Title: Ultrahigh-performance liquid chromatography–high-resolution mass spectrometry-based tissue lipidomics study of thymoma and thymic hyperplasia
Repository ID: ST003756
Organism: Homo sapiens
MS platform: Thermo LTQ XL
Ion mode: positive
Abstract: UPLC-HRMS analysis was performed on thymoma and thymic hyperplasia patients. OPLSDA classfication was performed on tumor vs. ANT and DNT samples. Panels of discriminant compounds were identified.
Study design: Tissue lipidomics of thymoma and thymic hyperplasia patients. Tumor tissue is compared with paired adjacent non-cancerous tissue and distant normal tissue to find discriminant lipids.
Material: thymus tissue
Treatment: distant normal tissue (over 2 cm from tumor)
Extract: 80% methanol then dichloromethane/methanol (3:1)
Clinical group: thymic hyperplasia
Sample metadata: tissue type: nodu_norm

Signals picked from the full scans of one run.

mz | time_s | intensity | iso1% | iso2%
758.512 | 403 | 1.4e4 | 43 | -
198.135 | 403 | 1.2e4 | - | -
384.363 | 403 | 9.9e3 | - | -
758.485 | 403 | 7.5e3 | 57 | -
401.373 | 403 | 4.6e3 | - | -
777.541 | 403 | 4.5e3 | 112 | -
758.601 | 404 | 4.6e4 | 34 | 11
758.538 | 404 | 3.2e4 | 52 | 16
759.605 | 404 | 2.3e4 | 21 | -
384.360 | 404 | 1.7e4 | 26 | -
573.445 | 404 | 3.8e3 | - | -
146.165 | 404 | 3.7e3 | - | -
384.337 | 405 | 1.5e4 | - | -
758.665 | 405 | 9.5e3 | 38 | -
758.688 | 405 | 7.2e3 | 36 | -
758.658 | 405 | 6.9e3 | - | -
338.324 | 405 | 6.3e3 | - | -
1046.792 | 405 | 4.6e3 | 67 | -
488.393 | 405 | 4.4e3 | - | -
759.643 | 405 | 4.3e3 | - | -
118.122 | 405 | 4.0e3 | - | -
782.600 | 405 | 3.6e3 | - | -
284.331 | 405 | 3.4e3 | - | -
344.228 | 405 | 3.3e3 | - | -
200.004 | 406 | 7.2e3 | - | -
768.688 | 407 | 9.8e3 | - | -
429.478 | 407 | 4.8e3 | - | -
759.515 | 407 | 3.7e3 | - | -
826.542 | 407 | 3.5e3 | - | -
190.106 | 407 | 3.5e3 | - | -
384.370 | 408 | 7.4e3 | - | -
966.317 | 408 | 5.0e3 | - | -
424.300 | 408 | 4.8e3 | - | -
800.013 | 408 | 4.6e3 | - | -
758.719 | 408 | 4.0e3 | - | -
360.362 | 408 | 3.6e3 | - | -
338.334 | 409 | 5.8e3 | - | -
552.431 | 409 | 4.8e3 | - | -
385.359 | 409 | 4.8e3 | - | -
152.947 | 409 | 3.4e3 | - | -
426.321 | 409 | 3.4e3 | - | -
548.409 | 409 | 3.3e3 | - | -
522.596 | 410 | 6.2e3 | 39 | -
385.342 | 411 | 5.3e3 | - | -
200.001 | 411 | 3.6e3 | - | -
664.455 | 412 | 3.4e3 | - | -
766.536 | 413 | 2.9e4 | 35 | -
384.330 | 413 | 7.8e3 | - | -
429.387 | 414 | 4.5e3 | - | -
267.983 | 414 | 4.0e3 | - | -
339.333 | 414 | 3.7e3 | - | -
385.336 | 414 | 3.3e3 | - | -
632.523 | 415 | 1.8e4 | 52 | -
172.064 | 415 | 5.4e3 | - | -
139.123 | 415 | 4.2e3 | - | -
790.582 | 415 | 3.8e3 | - | -
384.382 | 415 | 3.3e3 | - | -
518.565 | 415 | 3.3e3 | - | -
904.590 | 417 | 4.3e4 | 54 | 12
239.147 | 417 | 7.6e3 | - | -
524.502 | 417 | 5.1e3 | - | -
707.596 | 417 | 4.2e3 | - | -
818.603 | 417 | 4.2e3 | 77 | -
197.128 | 417 | 3.5e3 | - | -
294.982 | 417 | 3.3e3 | - | -
200.008 | 418 | 5.5e3 | - | -
663.452 | 418 | 4.8e3 | - | -
338.324 | 418 | 4.5e3 | - | -
429.377 | 418 | 4.1e3 | - | -
102.125 | 419 | 8.3e3 | - | -
114.055 | 419 | 3.9e3 | - | -
142.026 | 419 | 3.3e3 | - | -
690.541 | 422 | 8.1e3 | - | -
384.364 | 422 | 8.1e3 | - | -
758.522 | 422 | 4.9e3 | - | -
494.589 | 422 | 4.7e3 | - | -
884.841 | 422 | 4.3e3 | 82 | -
758.546 | 423 | 1.2e4 | - | -
1157.010 | 423 | 1.0e4 | 70 | 27
429.417 | 423 | 8.3e3 | - | -
831.898 | 423 | 4.6e3 | - | -
966.317 | 423 | 4.0e3 | - | -
460.268 | 423 | 3.9e3 | - | -
388.393 | 424 | 5.2e3 | - | -
180.081 | 424 | 4.0e3 | - | -
718.593 | 424 | 3.6e3 | - | -
279.094 | 424 | 3.4e3 | - | -
146.081 | 425 | 6.7e3 | - | -
758.639 | 425 | 4.1e3 | - | -
384.337 | 426 | 1.3e4 | - | -
750.532 | 426 | 8.2e3 | - | -
494.546 | 426 | 6.5e3 | - | -
766.610 | 426 | 4.9e3 | - | -
784.552 | 426 | 4.1e3 | - | -
429.239 | 426 | 4.1e3 | - | -
720.553 | 427 | 2.7e4 | 34 | 8
198.138 | 427 | 1.1e4 | - | -
834.611 | 427 | 3.4e3 | - | -
774.541 | 428 | 1.4e4 | 56 | -
270.207 | 428 | 3.3e3 | - | -
